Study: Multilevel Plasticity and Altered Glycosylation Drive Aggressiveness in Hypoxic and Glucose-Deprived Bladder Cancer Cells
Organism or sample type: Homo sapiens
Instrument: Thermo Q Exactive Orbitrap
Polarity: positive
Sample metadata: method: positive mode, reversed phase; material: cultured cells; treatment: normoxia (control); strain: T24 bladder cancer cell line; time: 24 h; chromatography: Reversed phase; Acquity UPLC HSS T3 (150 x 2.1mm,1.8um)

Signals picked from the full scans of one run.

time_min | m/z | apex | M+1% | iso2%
15.63 | 121.9663 | 1.9e5 | - | -
15.63 | 260.9514 | 1.8e5 | - | -
15.63 | 173.9979 | 1.6e5 | - | -
15.63 | 102.5330 | 1.4e5 | - | -
15.63 | 197.0372 | 1.2e5 | - | -
15.63 | 83.5177 | 1.1e5 | - | -
15.63 | 126.9722 | 1.1e5 | - | -
15.63 | 246.9981 | 8.6e4 | - | -
15.63 | 413.2657 | 8.6e4 | - | -
15.63 | 171.0988 | 8.0e4 | - | -
15.63 | 462.1461 | 7.5e4 | - | -
15.63 | 103.0323 | 7.2e4 | - | -
15.66 | 104.0091 | 3.0e5 | - | -
15.66 | 233.9665 | 2.3e5 | - | -
15.66 | 168.9667 | 2.2e5 | - | -
15.66 | 150.5213 | 2.1e5 | - | -
15.66 | 221.9438 | 2.1e5 | - | -
15.66 | 207.9977 | 1.8e5 | - | -
15.66 | 180.0027 | 1.8e5 | - | -
15.66 | 209.9932 | 1.5e5 | - | -
15.66 | 183.9855 | 1.3e5 | - | -
15.66 | 154.9847 | 1.1e5 | - | -
15.66 | 202.9420 | 1.1e5 | - | -
15.66 | 298.9249 | 1.0e5 | - | -
15.66 | 105.9542 | 9.8e4 | - | -
15.66 | 256.9402 | 8.9e4 | - | -
15.68 | 235.9925 | 1.9e5 | - | -
15.68 | 90.0076 | 1.2e5 | - | -
15.68 | 181.9775 | 1.1e5 | - | -
15.68 | 218.9144 | 1.1e5 | - | -
15.68 | 156.0105 | 1.1e5 | - | -
15.68 | 330.8613 | 9.8e4 | - | -
15.68 | 300.9503 | 9.7e4 | - | -
15.68 | 208.9815 | 9.6e4 | - | -
15.70 | 218.9514 | 2.9e5 | - | -
15.70 | 307.9222 | 2.7e5 | - | -
15.70 | 161.0501 | 2.2e5 | - | -
15.70 | 249.9384 | 2.0e5 | - | -
15.70 | 224.9561 | 2.0e5 | - | -
15.70 | 83.0610 | 2.0e5 | - | -
15.70 | 245.0027 | 1.4e5 | - | -
15.70 | 113.9594 | 1.4e5 | - | -
15.70 | 331.8954 | 1.4e5 | - | -
15.70 | 281.9531 | 1.4e5 | - | -
15.70 | 155.9871 | 1.3e5 | - | -
15.70 | 279.9274 | 1.1e5 | - | -
15.70 | 272.9972 | 1.0e5 | - | -
15.70 | 120.0277 | 9.8e4 | - | -
15.70 | 296.9647 | 9.1e4 | - | -
15.70 | 141.9515 | 8.0e4 | - | -
15.70 | 110.0510 | 7.9e4 | - | -
15.72 | 146.0386 | 2.3e5 | - | -
15.72 | 195.9935 | 2.3e5 | - | -
15.72 | 216.9541 | 1.2e5 | - | -
15.72 | 120.0193 | 9.5e4 | - | -
15.72 | 84.0120 | 9.4e4 | - | -
15.72 | 224.0116 | 8.7e4 | - | -
15.72 | 123.0554 | 8.4e4 | - | -
15.72 | 261.9589 | 8.2e4 | - | -
15.72 | 158.0362 | 8.0e4 | - | -
15.72 | 240.0477 | 7.7e4 | - | -
15.72 | 217.9902 | 7.2e4 | - | -
15.74 | 180.0269 | 1.9e5 | - | -
15.74 | 202.1018 | 1.8e5 | - | -
15.74 | 170.9851 | 1.7e5 | - | -
15.74 | 223.9883 | 1.6e5 | - | -
15.74 | 199.0292 | 1.1e5 | - | -
15.74 | 339.1380 | 1.0e5 | - | -
15.74 | 174.0342 | 9.7e4 | - | -
15.74 | 216.0809 | 9.4e4 | - | -
15.74 | 122.0281 | 9.2e4 | - | -
15.74 | 260.9747 | 9.1e4 | - | -
15.74 | 113.9703 | 8.6e4 | - | -
15.74 | 110.0605 | 8.2e4 | - | -
15.76 | 162.9493 | 2.2e5 | - | -
15.76 | 143.0319 | 1.3e5 | - | -
15.76 | 120.0280 | 1.0e5 | - | -
15.76 | 160.0549 | 1.0e5 | - | -
15.76 | 186.4860 | 1.0e5 | - | -
15.76 | 347.8676 | 1.0e5 | - | -
15.76 | 255.0440 | 9.5e4 | - | -
15.76 | 174.0705 | 7.9e4 | - | -
15.76 | 175.0656 | 7.6e4 | - | -
15.76 | 168.1243 | 7.0e4 | - | -
15.78 | 144.0367 | 3.1e5 | - | -
15.78 | 328.9148 | 2.8e5 | - | -
15.78 | 142.9935 | 2.7e5 | - | -
15.78 | 190.9442 | 2.5e5 | - | -
15.78 | 297.9254 | 2.2e5 | - | -
15.78 | 184.0026 | 2.1e5 | - | -
15.78 | 172.0184 | 1.7e5 | - | -
15.78 | 237.0272 | 1.3e5 | - | -
15.78 | 187.9984 | 1.2e5 | - | -
15.78 | 174.9782 | 1.2e5 | - | -
15.78 | 285.8938 | 1.1e5 | - | -
15.78 | 129.0241 | 1.0e5 | - | -
15.78 | 217.9531 | 1.0e5 | - | -
15.78 | 165.9729 | 8.7e4 | - | -
15.78 | 137.0001 | 7.4e4 | - | -
15.78 | 83.0152 | 6.7e4 | - | -
